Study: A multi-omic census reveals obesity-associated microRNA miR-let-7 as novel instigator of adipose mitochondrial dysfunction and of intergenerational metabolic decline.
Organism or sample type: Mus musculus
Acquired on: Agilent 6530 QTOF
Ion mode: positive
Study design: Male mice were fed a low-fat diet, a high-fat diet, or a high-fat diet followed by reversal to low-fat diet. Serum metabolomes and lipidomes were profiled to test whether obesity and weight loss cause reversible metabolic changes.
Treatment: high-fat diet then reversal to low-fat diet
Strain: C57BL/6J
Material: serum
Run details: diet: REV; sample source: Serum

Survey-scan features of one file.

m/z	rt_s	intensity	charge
147.024	114	8.3e2	-
173.026	114	7.9e2	-
366.062	114	7.4e2	-
185.041	114	7.4e2	-
253.064	114	7.3e2	-
441.297	114	6.9e2	-
221.023	115	1.4e3	-
216.044	115	1.4e3	-
69.034	115	1.1e3	-
285.005	115	9.4e2	-
175.116	115	8.8e2	-
164.991	115	8.4e2	-
128.068	115	8.0e2	-
219.042	115	6.9e2	-
127.037	115	3.6e3	-
234.060	115	1.0e3	-
269.031	115	9.2e2	-
72.937	115	7.8e2	-
223.991	115	7.6e2	-
150.052	115	7.6e2	-
120.065	115	7.2e2	-
200.088	115	1.9e3	-
174.956	116	1.3e3	-
133.928	116	9.0e2	-
135.002	116	8.3e2	-
188.050	116	7.8e2	-
234.133	116	7.4e2	-
140.960	116	6.7e2	-
198.075	116	3.9e3	-
158.081	116	1.7e3	-
245.000	116	1.1e3	-
179.990	116	1.2e3	-
419.308	117	7.4e2	-
263.023	117	6.7e2	-
175.120	117	8.2e2	-
220.075	117	7.3e2	-
232.027	118	2.6e3	-
216.053	118	1.7e3	-
432.237	118	1.6e3	-
353.094	118	1.5e3	1
